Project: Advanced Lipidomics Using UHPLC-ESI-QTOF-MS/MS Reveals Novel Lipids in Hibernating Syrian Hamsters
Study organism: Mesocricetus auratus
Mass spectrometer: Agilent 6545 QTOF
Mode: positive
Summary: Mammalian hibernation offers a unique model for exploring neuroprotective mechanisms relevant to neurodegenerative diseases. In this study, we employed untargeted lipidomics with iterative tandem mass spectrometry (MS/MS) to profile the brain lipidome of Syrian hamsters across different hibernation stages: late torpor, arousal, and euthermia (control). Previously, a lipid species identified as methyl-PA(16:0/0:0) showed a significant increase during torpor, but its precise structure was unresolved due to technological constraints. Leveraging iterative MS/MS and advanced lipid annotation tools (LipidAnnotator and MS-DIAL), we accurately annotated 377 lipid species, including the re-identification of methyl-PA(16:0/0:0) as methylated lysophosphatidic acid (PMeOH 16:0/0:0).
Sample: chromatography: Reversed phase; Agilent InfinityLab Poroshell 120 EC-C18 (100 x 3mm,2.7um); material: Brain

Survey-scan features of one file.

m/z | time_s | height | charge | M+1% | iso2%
465.360 | 5 | 4.5e2 | - | - | -
279.093 | 8 | 4.4e2 | - | - | -
208.132 | 10 | 4.3e2 | - | - | -
198.185 | 12 | 4.3e2 | - | - | -
138.127 | 13 | 5.3e2 | - | - | -
184.169 | 14 | 4.5e2 | - | - | -
221.117 | 14 | 4.3e2 | - | - | -
505.385 | 15 | 4.7e2 | - | - | -
230.956 | 17 | 5.0e2 | - | - | -
130.086 | 17 | 4.7e2 | - | - | -
112.095 | 17 | 4.5e2 | - | - | -
300.201 | 18 | 4.4e2 | - | - | -
258.181 | 18 | 4.3e2 | - | - | -
184.170 | 19 | 4.5e2 | - | - | -
162.112 | 20 | 5.0e2 | - | - | -
157.170 | 20 | 4.8e2 | - | - | -
135.044 | 21 | 4.6e2 | - | - | -
384.295 | 22 | 6.0e2 | - | - | -
380.337 | 23 | 5.0e2 | - | - | -
148.954 | 23 | 4.9e2 | - | - | -
476.307 | 27 | 4.3e2 | - | - | -
262.980 | 28 | 4.7e2 | - | - | -
176.139 | 30 | 4.4e2 | - | - | -
452.394 | 31 | 4.2e2 | - | - | -
138.127 | 34 | 4.5e2 | - | - | -
399.315 | 35 | 5.3e2 | - | - | -
157.170 | 36 | 5.0e2 | - | - | -
126.111 | 38 | 4.8e2 | - | - | -
258.181 | 38 | 4.9e2 | - | - | -
254.138 | 38 | 4.4e2 | - | - | -
208.132 | 39 | 4.3e2 | - | - | -
395.304 | 40 | 9.5e2 | - | - | -
429.289 | 40 | 8.5e2 | - | - | -
409.321 | 40 | 8.0e2 | - | - | -
457.321 | 40 | 7.7e2 | - | - | -
423.337 | 40 | 7.0e2 | - | - | -
851.759 | 40 | 4.5e2 | - | - | -
124.112 | 40 | 4.4e2 | - | - | -
443.305 | 40 | 9.6e2 | - | - | -
461.286 | 40 | 5.5e2 | - | - | -
371.044 | 40 | 9.3e2 | - | - | -
184.073 | 40 | 5.5e2 | - | - | -
343.053 | 41 | 1.7e3 | - | - | -
349.062 | 41 | 1.5e3 | - | - | -
287.087 | 41 | 1.6e3 | - | - | -
263.088 | 41 | 1.3e3 | - | - | -
269.076 | 41 | 9.0e2 | - | - | -
158.045 | 41 | 1.5e3 | - | - | -
220.082 | 41 | 1.4e3 | - | - | -
134.045 | 43 | 1.8e3 | - | - | -
182.081 | 43 | 1.8e3 | - | - | -
389.195 | 43 | 8.2e2 | - | - | -
152.071 | 43 | 7.6e2 | - | - | -
135.044 | 43 | 5.3e2 | - | - | -
204.124 | 44 | 1.5e3 | - | - | -
140.069 | 44 | 1.0e3 | - | - | -
344.229 | 46 | 2.0e3 | - | - | -
277.106 | 46 | 1.8e3 | - | - | -
455.210 | 46 | 1.4e3 | - | - | -
120.103 | 46 | 1.1e3 | - | - | -
499.239 | 46 | 1.0e3 | - | - | -
327.201 | 46 | 8.9e2 | - | - | -
215.965 | 46 | 6.6e2 | - | - | -
289.071 | 47 | 1.6e3 | - | - | -
251.115 | 47 | 1.5e3 | - | - | -
300.203 | 47 | 6.5e2 | - | - | -
336.950 | 47 | 5.0e2 | - | - | -
463.173 | 48 | 7.9e2 | - | - | -
160.902 | 48 | 6.9e2 | - | - | -
461.159 | 48 | 5.4e2 | - | - | -
298.995 | 48 | 4.3e2 | - | - | -
250.145 | 50 | 1.9e3 | - | - | -
245.150 | 50 | 1.8e3 | - | - | -
230.176 | 50 | 1.6e3 | - | - | -
166.087 | 50 | 1.3e3 | - | - | -
423.179 | 50 | 1.3e3 | - | - | -
445.163 | 50 | 1.1e3 | - | - | -
319.187 | 50 | 7.9e2 | - | - | -
365.195 | 50 | 7.9e2 | - | - | -
421.163 | 50 | 7.6e2 | - | - | -
321.202 | 50 | 7.3e2 | - | - | -
233.152 | 50 | 6.8e2 | - | - | -
425.194 | 50 | 6.2e2 | - | - | -
289.180 | 50 | 6.0e2 | - | - | -
192.123 | 50 | 5.8e2 | - | - | -
403.153 | 50 | 4.9e2 | - | - | -
100.076 | 50 | 4.7e2 | - | - | -
447.251 | 50 | 4.5e2 | - | - | -
109.029 | 50 | 4.3e2 | - | - | -
178.108 | 51 | 1.5e3 | - | - | -
405.167 | 51 | 1.3e3 | - | - | -
339.193 | 51 | 7.1e2 | - | - | -
386.255 | 51 | 6.5e2 | - | - | -
477.190 | 51 | 6.0e2 | - | - | -
357.203 | 51 | 5.6e2 | - | - | -
395.241 | 51 | 5.5e2 | - | - | -
479.202 | 51 | 5.2e2 | - | - | -
405.225 | 51 | 5.1e2 | - | - | -
566.273 | 51 | 5.1e2 | - | - | -
307.177 | 51 | 4.3e2 | - | - | -
407.184 | 53 | 1.6e3 | - | - | -
259.166 | 53 | 1.2e3 | - | - | -
278.174 | 53 | 1.1e3 | - | - | -
570.340 | 53 | 1.1e3 | 1 | 35 | -
222.029 | 53 | 9.4e2 | - | - | -
161.129 | 53 | 8.9e2 | - | - | -
384.295 | 53 | 8.5e2 | - | - | -
550.277 | 53 | 7.9e2 | - | - | -
443.275 | 53 | 7.7e2 | - | - | -
423.248 | 53 | 7.3e2 | - | - | -
377.230 | 53 | 6.6e2 | - | - | -
586.336 | 53 | 6.5e2 | - | - | -
155.107 | 53 | 6.2e2 | - | - | -
548.261 | 53 | 6.0e2 | - | - | -
449.269 | 53 | 5.5e2 | - | - | -
451.278 | 53 | 5.4e2 | - | - | -
379.213 | 53 | 5.3e2 | - | - | -
256.191 | 53 | 5.2e2 | - | - | -
341.207 | 53 | 5.0e2 | - | - | -
532.266 | 53 | 4.9e2 | - | - | -
391.189 | 54 | 1.9e3 | - | - | -
411.285 | 54 | 1.6e3 | 1 | 43 | -
528.292 | 54 | 1.3e3 | - | - | -
317.212 | 54 | 1.3e3 | - | - | -
427.279 | 54 | 1.3e3 | - | - | -
100.113 | 54 | 1.3e3 | - | - | -
315.194 | 54 | 1.3e3 | - | - | -
228.196 | 54 | 1.0e3 | - | - | -
389.173 | 54 | 8.8e2 | - | - | -
370.258 | 54 | 8.2e2 | - | - | -
316.211 | 54 | 7.9e2 | - | - | -
144.102 | 54 | 7.8e2 | - | - | -
439.210 | 54 | 7.0e2 | - | - | -
441.260 | 54 | 6.9e2 | - | - | -
453.189 | 54 | 6.5e2 | - | - | -
301.217 | 54 | 6.4e2 | - | - | -
383.184 | 54 | 6.4e2 | - | - | -
413.302 | 54 | 6.1e2 | - | - | -
299.198 | 54 | 5.6e2 | - | - | -
459.306 | 54 | 5.4e2 | - | - | -
552.328 | 54 | 5.2e2 | - | - | -
405.262 | 54 | 4.9e2 | - | - | -
189.134 | 54 | 4.7e2 | - | - | -
481.292 | 54 | 4.7e2 | - | - | -
197.119 | 54 | 4.2e2 | - | - | -
279.232 | 55 | 1.9e3 | - | - | -
258.206 | 55 | 1.9e3 | - | - | -
403.280 | 55 | 1.8e3 | 1 | 29 | -
369.203 | 55 | 1.6e3 | 1 | 31 | -
353.209 | 55 | 1.5e3 | - | - | -
385.269 | 55 | 1.3e3 | - | - | -
407.251 | 55 | 1.2e3 | - | - | -
393.273 | 55 | 1.2e3 | - | - | -
442.337 | 55 | 1.1e3 | - | - | -
385.200 | 55 | 9.1e2 | - | - | -
437.194 | 55 | 8.4e2 | - | - | -
348.274 | 55 | 8.2e2 | - | - | -
363.216 | 55 | 7.9e2 | - | - | -
473.285 | 55 | 7.2e2 | - | - | -
373.199 | 55 | 6.3e2 | - | - | -
373.176 | 55 | 6.1e2 | - | - | -
435.303 | 55 | 6.0e2 | - | - | -
501.265 | 55 | 5.5e2 | - | - | -
273.185 | 55 | 5.3e2 | - | - | -
361.235 | 55 | 4.8e2 | - | - | -
124.999 | 55 | 4.7e2 | - | - | -
568.325 | 55 | 4.7e2 | - | - | -
425.264 | 57 | 2.0e3 | 1 | 32 | -
409.268 | 57 | 1.7e3 | 1 | 40 | -
335.221 | 57 | 1.6e3 | 1 | 31 | -
441.296 | 57 | 1.4e3 | - | - | -
419.277 | 57 | 1.0e3 | - | - | -
399.215 | 57 | 9.8e2 | - | - | -
206.056 | 57 | 9.3e2 | - | - | -
365.231 | 57 | 7.5e2 | - | - | -
461.284 | 57 | 7.4e2 | - | - | -
469.290 | 57 | 6.4e2 | - | - | -
550.314 | 57 | 6.0e2 | - | - | -
394.278 | 57 | 5.8e2 | - | - | -
431.263 | 57 | 5.3e2 | - | - | -
501.318 | 57 | 5.0e2 | - | - | -
435.179 | 57 | 4.7e2 | - | - | -
499.300 | 57 | 4.5e2 | - | - | -
439.281 | 58 | 1.7e3 | - | - | -
367.188 | 58 | 1.5e3 | 1 | 25 | -
351.194 | 58 | 1.4e3 | - | - | -
277.216 | 58 | 1.2e3 | - | - | -
333.205 | 58 | 1.2e3 | - | - | -
457.290 | 58 | 1.1e3 | - | - | -
383.219 | 58 | 9.3e2 | - | - | -
508.268 | 58 | 8.1e2 | - | - | -
330.264 | 58 | 7.1e2 | - | - | -
526.315 | 58 | 7.1e2 | - | - | -
419.312 | 58 | 6.9e2 | - | - | -
429.295 | 58 | 6.7e2 | - | - | -
485.323 | 58 | 6.6e2 | - | - | -
471.307 | 58 | 5.5e2 | - | - | -
319.227 | 58 | 5.5e2 | - | - | -
668.375 | 58 | 5.3e2 | - | - | -
158.092 | 58 | 4.9e2 | - | - | -
